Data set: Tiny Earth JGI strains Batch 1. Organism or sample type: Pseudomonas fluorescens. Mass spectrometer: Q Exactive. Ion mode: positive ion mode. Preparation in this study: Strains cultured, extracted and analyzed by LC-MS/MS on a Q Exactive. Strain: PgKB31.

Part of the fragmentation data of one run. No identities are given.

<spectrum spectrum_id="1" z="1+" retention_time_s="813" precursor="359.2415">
<mass_to_charge>67.0010 115.9438 121.0446 144.1842 177.1546 217.1229 240.2326 329.2635 359.2413</mass_to_charge>
<abundance>7 6 6 6 6 29 13 9 100</abundance>
</spectrum>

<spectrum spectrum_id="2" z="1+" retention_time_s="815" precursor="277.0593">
<mass_to_charge>57.0708 137.0602 161.0967 165.0551 193.1228 221.1179 235.1700 277.0588</mass_to_charge>
<abundance>18 12 5 29 11 100 22 47</abundance>
</spectrum>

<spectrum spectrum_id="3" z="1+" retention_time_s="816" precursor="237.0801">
<mass_to_charge>73.0477 91.0580 107.0530 181.0767 223.0642 225.0807 227.0822 237.0799</mass_to_charge>
<abundance>4 2 1 6 26 2 14 100</abundance>
</spectrum>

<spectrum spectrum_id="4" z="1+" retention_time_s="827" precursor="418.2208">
<mass_to_charge>119.0861 120.0894 121.0928</mass_to_charge>
<abundance>100 93 27</abundance>
</spectrum>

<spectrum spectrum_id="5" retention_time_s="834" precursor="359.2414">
<mass_to_charge>56.9893 59.9937 155.8787 199.8774 204.2231 231.1631 278.1395 299.1624 310.1399 359.2413</mass_to_charge>
<abundance>1 1 2 1 1 1 2 24 1 100</abundance>
</spectrum>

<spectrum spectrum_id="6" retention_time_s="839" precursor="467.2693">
<mass_to_charge>98.9760 116.9864 134.9971 193.0901 211.1014 227.1327 229.1117 235.1012 253.1120 271.1225 289.1327 313.1329 331.1430 347.2265</mass_to_charge>
<abundance>81 38 7 13 97 6 55 5 65 32 17 100 17 15</abundance>
</spectrum>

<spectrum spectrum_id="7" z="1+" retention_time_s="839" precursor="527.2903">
<mass_to_charge>98.9760 116.9865 134.9970 193.0905 211.1012 229.1115 235.1010 253.1115 271.1221 313.1329 331.1429</mass_to_charge>
<abundance>66 28 9 8 52 28 4 47 24 100 19</abundance>
</spectrum>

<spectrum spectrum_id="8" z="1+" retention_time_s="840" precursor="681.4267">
<mass_to_charge>98.9760 116.9865 134.9970 211.1011 229.1117 253.1118 271.1221 313.1329 331.1442 347.2261 467.2688</mass_to_charge>
<abundance>48 24 8 48 26 41 18 100 13 12 9</abundance>
</spectrum>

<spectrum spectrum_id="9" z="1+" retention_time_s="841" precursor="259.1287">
<mass_to_charge>57.0707 62.9827 98.9758 110.9743 129.0151 203.1075 215.0403 259.1289</mass_to_charge>
<abundance>4 58 3 3 3 6 3 100</abundance>
</spectrum>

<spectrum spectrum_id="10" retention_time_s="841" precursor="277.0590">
<mass_to_charge>57.0708 161.0966 175.1123 179.0708 179.1073 185.0966 203.1075 221.1179 235.1336 235.1699 277.0594</mass_to_charge>
<abundance>100 84 13 29 7 7 22 56 19 28 15</abundance>
</spectrum>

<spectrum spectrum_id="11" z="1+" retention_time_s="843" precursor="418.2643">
<mass_to_charge>86.0972 87.1005 256.2278 257.2314 285.2260</mass_to_charge>
<abundance>100 32 14 35 10</abundance>
</spectrum>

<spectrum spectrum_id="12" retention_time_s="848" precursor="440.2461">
<mass_to_charge>119.0861 156.0271 440.2458</mass_to_charge>
<abundance>100 16 35</abundance>
</spectrum>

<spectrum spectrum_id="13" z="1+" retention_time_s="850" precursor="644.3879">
<mass_to_charge>51.0134 86.0971 101.0719 133.0612 176.8542 183.1137 188.2098 227.0665 228.1353 229.1191 229.7431 244.0932 256.2276 284.1246 284.2221 293.1949 329.0456 339.8376 344.1464 357.7659</mass_to_charge>
<abundance>4 100 5 27 4 30 5 5 12 26 6 33 38 20 29 5 5 5 18 6</abundance>
</spectrum>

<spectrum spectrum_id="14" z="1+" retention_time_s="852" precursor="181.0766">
<mass_to_charge>70.0660 98.9760 116.9865 134.9593 134.9969 135.0325 149.0237 153.1388 163.0396 181.0773</mass_to_charge>
<abundance>7 100 52 6 22 12 26 8 16 30</abundance>
</spectrum>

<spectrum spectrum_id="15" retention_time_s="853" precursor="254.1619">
<mass_to_charge>60.0566 121.0346 126.1243 164.9069 189.9921 195.1135 224.1985 240.0956 254.1618</mass_to_charge>
<abundance>22 5 5 5 5 11 100 6 22</abundance>
</spectrum>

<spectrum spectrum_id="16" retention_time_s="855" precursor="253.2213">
<mass_to_charge>57.0708 60.0565 73.0477 83.0862 91.0582 192.1137 196.2318 221.1175 224.1985 235.1695 239.0954 250.2608 253.2211</mass_to_charge>
<abundance>4 18 1 1 1 3 1 1 21 1 7 1 100</abundance>
</spectrum>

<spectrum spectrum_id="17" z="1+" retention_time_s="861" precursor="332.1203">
<mass_to_charge>58.0661 91.0550 98.9759 116.9867 181.0392 185.8651 223.0641 240.2692 244.1108</mass_to_charge>
<abundance>40 100 23 8 4 5 5 84 21</abundance>
</spectrum>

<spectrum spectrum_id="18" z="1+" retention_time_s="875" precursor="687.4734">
<mass_to_charge>56.9657 98.9760 116.9865 134.9967 213.1168 231.1279 237.1161 255.1273 273.1378 297.1380 315.1485 333.1592 369.2683 536.2803</mass_to_charge>
<abundance>7 62 22 5 35 29 6 64 47 5 100 50 7 4</abundance>
</spectrum>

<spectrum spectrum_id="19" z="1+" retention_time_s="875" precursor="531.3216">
<mass_to_charge>56.9657 98.9760 116.9865 134.9970 213.1168 231.1273 237.1170 255.1273 273.1381 297.1384 315.1484 333.1590</mass_to_charge>
<abundance>4 76 23 12 28 32 11 80 37 5 100 48</abundance>
</spectrum>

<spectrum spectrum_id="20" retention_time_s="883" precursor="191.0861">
<mass_to_charge>98.9760 116.9865 134.9969 135.1171 177.0078 191.0861</mass_to_charge>
<abundance>60 41 14 3 4 100</abundance>
</spectrum>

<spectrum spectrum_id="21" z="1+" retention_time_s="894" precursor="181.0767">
<mass_to_charge>98.9760 116.9865 149.0238 163.0394</mass_to_charge>
<abundance>15 8 100 52</abundance>
</spectrum>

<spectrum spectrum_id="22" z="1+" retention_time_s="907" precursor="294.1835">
<mass_to_charge>205.0866 219.1020 261.1493 276.1727 294.1833</mass_to_charge>
<abundance>5 5 100 86 40</abundance>
</spectrum>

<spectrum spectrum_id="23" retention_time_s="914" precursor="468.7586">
<mass_to_charge>86.0973 169.0765 215.0822 227.0822 247.1257 255.0771 330.6765 460.2461 468.7592</mass_to_charge>
<abundance>59 29 100 7 5 55 4 11 53</abundance>
</spectrum>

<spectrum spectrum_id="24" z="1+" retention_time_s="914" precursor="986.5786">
<mass_to_charge>72.9203 84.0450 86.0972 87.0534 133.0615 187.0487 216.0988 244.0937 256.2280 259.0578 284.2225 329.1820 332.9696 342.2472 357.1773 399.2492 416.2763 527.3075 640.3937 920.2612</mass_to_charge>
<abundance>4 4 70 4 5 4 6 35 61 5 100 6 4 5 7 18 8 31 55 5</abundance>
</spectrum>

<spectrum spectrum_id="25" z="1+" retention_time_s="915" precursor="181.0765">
<mass_to_charge>98.9760 116.9865 134.9970 135.0326 149.0238 163.0393 181.0771</mass_to_charge>
<abundance>61 29 18 11 100 46 22</abundance>
</spectrum>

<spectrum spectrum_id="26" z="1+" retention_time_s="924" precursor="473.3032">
<mass_to_charge>206.0463 268.2642 335.3051 473.3029</mass_to_charge>
<abundance>78 100 20 61</abundance>
</spectrum>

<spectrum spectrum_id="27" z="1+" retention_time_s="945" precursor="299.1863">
<mass_to_charge>135.0295 151.0245 153.0401 167.0194 169.0351 171.0144 185.0301 217.1078 233.1026 235.1185 251.1134 299.1857</mass_to_charge>
<abundance>6 22 35 35 59 4 69 7 6 100 19 10</abundance>
</spectrum>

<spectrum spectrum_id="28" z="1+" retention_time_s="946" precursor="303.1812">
<mass_to_charge>137.0090 153.0038 153.0402 155.0195 169.0350 171.0145 185.0301 219.0871 221.1030 237.0979 237.1337 285.1703 303.1813</mass_to_charge>
<abundance>6 35 4 17 5 100 9 10 22 76 7 11 96</abundance>
</spectrum>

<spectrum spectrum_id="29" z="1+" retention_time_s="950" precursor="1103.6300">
<mass_to_charge>86.0970 236.1371 349.2221 349.2452 394.2440 421.2314 461.2879 477.2810 505.2770 548.3174 549.2921 574.2980 592.3091 634.3824 705.3917 747.4654 792.4865 875.5204 903.5202 946.5608 990.5484 1103.6340</mass_to_charge>
<abundance>2 2 3 1 3 4 1 11 3 5 1 2 3 2 12 4 2 5 2 3 7 100</abundance>
</spectrum>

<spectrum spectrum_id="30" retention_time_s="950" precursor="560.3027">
<mass_to_charge>69.0707 86.0972 256.2281 261.1240 382.2177 446.2473 460.2454 494.7584 495.2520 503.7610 504.2623 560.3038</mass_to_charge>
<abundance>5 100 9 5 7 7 6 5 6 23 5 49</abundance>
</spectrum>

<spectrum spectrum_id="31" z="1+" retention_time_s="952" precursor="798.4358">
<mass_to_charge>86.0973 88.0402 133.0612 198.0134 206.0162 227.0663 242.1507 244.0934 294.7163 319.8091 329.1814 357.1778 681.2906 695.2751</mass_to_charge>
<abundance>28 4 24 4 5 9 8 100 4 5 6 53 5 5</abundance>
</spectrum>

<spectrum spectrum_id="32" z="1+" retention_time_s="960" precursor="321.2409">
<mass_to_charge>68.0255 79.9247 167.0194 169.0352 185.0301 203.1406 216.1553 228.1610 237.1347 270.9164 275.7785 303.2182 307.1773 321.2418</mass_to_charge>
<abundance>2 2 4 9 10 2 2 2 19 2 2 3 3 100</abundance>
</spectrum>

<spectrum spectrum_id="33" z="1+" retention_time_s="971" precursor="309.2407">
<mass_to_charge>50.0091 75.0356 80.9607 304.7478 309.2408</mass_to_charge>
<abundance>2 2 2 3 100</abundance>
</spectrum>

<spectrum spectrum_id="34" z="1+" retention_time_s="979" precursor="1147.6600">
<mass_to_charge>395.2271 447.2476 461.2885 477.2816 505.2749 523.2874 548.3207 562.3061 564.3147 592.3101 610.3198 655.4974 660.4000 697.6622 706.3823 723.4015 888.3535 901.5374 928.7206 950.4214 1034.5770 1147.6604</mass_to_charge>
<abundance>2 2 1 4 1 8 2 1 5 1 11 1 3 1 1 10 1 1 1 1 10 100</abundance>
</spectrum>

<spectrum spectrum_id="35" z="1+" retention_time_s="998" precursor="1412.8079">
<mass_to_charge>101.0716 133.0614 214.1557 244.0935 256.2279 284.2227 312.1561 329.1286 357.1784 358.1617 399.2502 416.2774 527.3090 612.3983 640.3934 753.4781 771.4323 950.5552 968.5115 1081.5972</mass_to_charge>
<abundance>10 14 7 39 77 100 8 7 9 4 18 13 51 4 92 12 21 7 14 7</abundance>
</spectrum>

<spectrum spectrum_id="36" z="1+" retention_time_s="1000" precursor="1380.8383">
<mass_to_charge>101.0716 133.0612 226.0839 242.1506 242.2119 244.0936 256.2276 270.2067 284.2228 311.1711 312.1564 357.1783 399.2495 416.2741 513.2936 527.3101 626.3783 640.3928 739.4625 753.4785 936.5427 950.5594</mass_to_charge>
<abundance>18 21 6 7 34 71 91 50 100 6 6 20 5 6 17 41 43 69 25 35 6 9</abundance>
</spectrum>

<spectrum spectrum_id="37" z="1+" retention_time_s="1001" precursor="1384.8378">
<mass_to_charge>101.0718 133.0613 227.0664 238.2179 244.0932 256.2279 284.2225 311.1715 343.1620 399.2503 416.2747 441.2063 527.3086 626.3779 627.3782 690.6284 739.4608 867.5160 936.5404 954.5487 1049.6246 1164.2125</mass_to_charge>
<abundance>8 8 7 7 45 79 100 7 6 17 10 6 42 84 6 7 58 8 20 10 22 7</abundance>
</spectrum>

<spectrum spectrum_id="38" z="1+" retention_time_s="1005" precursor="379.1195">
<mass_to_charge>333.1143 351.1249 361.1094 379.1200</mass_to_charge>
<abundance>100 45 34 48</abundance>
</spectrum>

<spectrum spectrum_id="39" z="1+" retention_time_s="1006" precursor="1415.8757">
<mass_to_charge>101.0717 244.0935 256.2279 257.2310 284.2226 311.1719 329.1827 357.1776 399.2509 416.2763 527.3099 609.3530 626.3774 640.3918 739.4622 753.4793 867.5273 936.5382 950.5569 968.5622 1063.6375 1194.7275</mass_to_charge>
<abundance>5 46 69 6 100 7 7 8 19 7 43 5 30 38 15 24 5 5 25 6 20 5</abundance>
</spectrum>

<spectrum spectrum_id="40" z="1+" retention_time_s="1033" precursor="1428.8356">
<mass_to_charge>335.2069 380.2289 463.2669 560.2823 646.3817 758.4567 759.4675 873.4813 874.4687 887.5228 891.4927 915.5202 933.5267 984.5361 986.5704 987.5564 1004.5786 1182.7196 1297.7443 1315.7499 1410.8224 1428.8364</mass_to_charge>
<abundance>2 2 2 2 2 2 3 1 2 4 4 2 1 3 2 2 10 2 2 13 2 100</abundance>
</spectrum>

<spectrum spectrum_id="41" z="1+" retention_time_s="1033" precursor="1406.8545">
<mass_to_charge>101.0716 133.0612 244.0934 264.2329 282.2434 292.2282 298.1404 310.2385 311.1716 343.1619 344.1456 425.2660 442.2923 456.2471 553.3246 624.4000 635.3660 652.3932 765.4771 893.5375 962.5573 1075.6398</mass_to_charge>
<abundance>8 8 38 8 69 5 11 88 9 15 5 13 11 6 38 9 8 100 42 5 25 7</abundance>
</spectrum>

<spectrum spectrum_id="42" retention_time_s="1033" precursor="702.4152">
<mass_to_charge>86.0972 87.1005 244.0939 256.2276 284.2228</mass_to_charge>
<abundance>100 8 7 25 12</abundance>
</spectrum>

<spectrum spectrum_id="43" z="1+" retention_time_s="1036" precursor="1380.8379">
<mass_to_charge>101.0716 133.0610 238.2171 244.0935 256.2279 284.2228 299.7361 311.1723 357.1772 399.2504 416.2749 525.4629 527.3092 628.3655 640.3935 737.0309 741.4550 753.4772 804.5664 968.5637 1003.5926 1063.6454</mass_to_charge>
<abundance>19 7 8 60 78 100 6 11 6 12 10 6 43 25 75 7 19 26 6 7 6 6</abundance>
</spectrum>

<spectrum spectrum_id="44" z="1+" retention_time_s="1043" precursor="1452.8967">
<mass_to_charge>101.0716 133.0612 201.1240 240.0984 244.0936 282.2433 310.2386 311.1731 312.1564 329.1821 357.1772 358.1620 425.2662 442.2922 553.3266 666.4086 779.4924 976.5754 994.5787 1049.3752 1089.6597 1417.8315</mass_to_charge>
<abundance>5 6 6 6 49 83 100 5 12 12 6 7 7 18 33 82 42 15 14 5 7 5</abundance>
</spectrum>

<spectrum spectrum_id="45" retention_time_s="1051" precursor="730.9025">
<mass_to_charge>76.0469 86.0972 127.9425 133.0614 137.1113 217.0933 282.2441 323.2318 381.8395 556.7693 646.0333 721.8969 730.9031</mass_to_charge>
<abundance>7 100 8 6 7 9 26 30 8 8 7 13 90</abundance>
</spectrum>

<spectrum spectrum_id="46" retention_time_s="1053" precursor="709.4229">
<mass_to_charge>86.0972 87.1006 133.0610 244.0934 256.2280 257.2314 284.2226 664.3687</mass_to_charge>
<abundance>100 6 5 7 26 7 11 4</abundance>
</spectrum>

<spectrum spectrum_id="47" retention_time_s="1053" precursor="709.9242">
<mass_to_charge>86.0971 87.1005 101.0716 133.0611 244.0934 256.2279 257.2316 284.2224</mass_to_charge>
<abundance>100 9 5 6 7 29 10 11</abundance>
</spectrum>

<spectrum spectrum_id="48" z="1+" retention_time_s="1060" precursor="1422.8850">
<mass_to_charge>101.0716 133.0614 199.1800 226.0827 244.0936 284.2591 311.1712 312.1555 312.2541 357.1779 427.2810 444.3075 555.3406 640.4294 642.3759 651.3980 668.4239 781.5071 909.5701 978.5908</mass_to_charge>
<abundance>13 6 4 6 36 79 6 7 100 19 24 16 33 6 5 5 77 42 5 21</abundance>
</spectrum>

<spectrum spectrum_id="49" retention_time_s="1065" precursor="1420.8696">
<mass_to_charge>101.0717 133.0612 199.1811 242.1505 244.0933 264.2331 282.2434 310.2385 311.1724 312.1558 357.1777 425.2658 442.2925 553.3251 624.3738 642.3836 666.4094 755.4701 779.4921 976.5709 1089.6527 1420.8663</mass_to_charge>
<abundance>8 8 8 9 44 8 90 100 16 11 15 19 14 35 8 13 70 18 26 18 14 13</abundance>
</spectrum>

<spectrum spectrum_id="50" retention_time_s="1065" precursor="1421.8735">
<mass_to_charge>101.0718 133.0613 244.0933 282.2435 283.2472 310.2384 311.1711 311.2422 357.1783 425.2642 442.2914 553.3243 554.3290 642.3846 666.4091 667.4122 755.4709 756.4713 779.4888 780.4968 1090.6599 1421.8762</mass_to_charge>
<abundance>14 15 53 95 26 100 14 36 13 18 12 33 19 17 67 57 16 18 20 29 13 16</abundance>
</spectrum>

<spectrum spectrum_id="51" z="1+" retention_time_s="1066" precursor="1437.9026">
<mass_to_charge>101.0716 201.1240 244.0933 282.2435 283.2466 310.2383 311.1720 311.2413 357.1786 425.2660 442.2934 553.3248 554.3279 642.3867 666.4085 667.4103 756.4706 779.4929 780.4985 977.5757 1112.6390 1421.8673</mass_to_charge>
<abundance>17 15 50 100 31 100 17 39 22 19 17 38 18 20 57 56 17 22 21 15 14 31</abundance>
</spectrum>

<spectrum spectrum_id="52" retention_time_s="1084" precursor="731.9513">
<mass_to_charge>86.0972 87.1005 244.0931 284.2595 285.2619 312.2548</mass_to_charge>
<abundance>100 9 7 27 7 12</abundance>
</spectrum>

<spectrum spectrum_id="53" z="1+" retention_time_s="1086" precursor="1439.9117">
<mass_to_charge>101.0715 133.0613 180.0768 216.0973 242.1500 244.0935 284.2588 294.1456 311.1725 312.1561 312.2540 357.1778 427.2817 444.3078 555.3405 642.3840 668.4238 755.4665 781.5071 978.5866 1404.8749 1422.8822</mass_to_charge>
<abundance>17 7 6 6 6 51 97 8 18 16 100 8 21 9 32 24 78 27 53 19 8 34</abundance>
</spectrum>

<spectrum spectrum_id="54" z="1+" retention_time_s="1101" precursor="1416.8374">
<mass_to_charge>102.9150 120.0122 295.1635 322.7691 472.7705 705.0101 789.7774 870.5356 905.5185 942.1775 981.6696 1014.5099 1018.5918 1091.0155 1208.5203 1303.7542 1416.8353</mass_to_charge>
<abundance>2 2 2 2 2 2 3 2 3 2 3 3 14 3 2 11 100</abundance>
</spectrum>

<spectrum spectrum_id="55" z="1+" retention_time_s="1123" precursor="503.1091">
<mass_to_charge>73.0476 91.0581 149.0453 167.0559 185.0303 239.0955 281.0518 283.0308 299.0623 344.9776 359.0279 415.0369 489.4159</mass_to_charge>
<abundance>19 18 24 37 8 10 12 4 100 24 5 17 14</abundance>
</spectrum>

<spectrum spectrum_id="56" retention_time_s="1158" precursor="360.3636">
<mass_to_charge>54.0249 58.0660 59.9622 70.0660 86.0702 91.0550 186.8122 268.3006 279.9431 286.7664 291.7429 297.2108 299.8932 322.0301 335.8556 347.3231 360.3630</mass_to_charge>
<abundance>2 14 2 3 2 40 2 21 2 2 2 2 3 2 2 2 100</abundance>
</spectrum>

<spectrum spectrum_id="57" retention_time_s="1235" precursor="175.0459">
<mass_to_charge>98.9760 101.0090 119.0195 133.0350 137.0299 161.0299</mass_to_charge>
<abundance>4 22 100 4 24 15</abundance>
</spectrum>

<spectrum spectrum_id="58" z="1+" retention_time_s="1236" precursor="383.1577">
<mass_to_charge>88.9975 98.9759 260.0035 320.7224 341.2371 351.1301 369.1418 378.1455</mass_to_charge>
<abundance>4 6 7 4 19 22 100 5</abundance>
</spectrum>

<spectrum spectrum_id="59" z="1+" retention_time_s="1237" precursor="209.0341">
<mass_to_charge>98.9760 116.9865 121.0171 134.9970 163.0276 176.9906 177.0074 181.0381 181.0976 195.0007</mass_to_charge>
<abundance>100 52 23 19 21 16 9 16 8 20</abundance>
</spectrum>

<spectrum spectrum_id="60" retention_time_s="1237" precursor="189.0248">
<mass_to_charge>56.9657 98.9760 116.9865 133.0350 134.9969 157.0353 175.0090 175.0460</mass_to_charge>
<abundance>7 100 52 4 24 6 17 8</abundance>
</spectrum>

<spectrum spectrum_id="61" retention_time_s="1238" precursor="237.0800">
<mass_to_charge>67.9652 73.0477 85.0676 93.0504 98.9761 116.9868 129.1697 163.0284 176.8253 189.0319 205.0392 223.0643 237.0799</mass_to_charge>
<abundance>1 2 1 1 12 5 1 3 2 2 3 21 100</abundance>
</spectrum>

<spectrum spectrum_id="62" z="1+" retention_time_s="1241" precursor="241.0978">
<mass_to_charge>58.0661 98.9761 116.9865 134.9972 176.9902 195.0005 203.9415 213.0096 226.0744 226.8872 241.0979</mass_to_charge>
<abundance>8 48 17 2 4 4 2 2 17 4 100</abundance>
</spectrum>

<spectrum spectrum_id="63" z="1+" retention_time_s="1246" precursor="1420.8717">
<mass_to_charge>133.0613 226.9559 244.0935 249.1284 282.2436 310.2385 311.1716 312.1553 312.8498 357.1783 358.1620 387.6524 425.2648 429.3914 442.2929 531.0146 544.0015 553.3270 610.5828 666.4082 975.6777 1032.1648</mass_to_charge>
<abundance>11 6 39 6 100 77 9 12 7 11 10 6 23 6 9 6 7 12 6 8 6 8</abundance>
</spectrum>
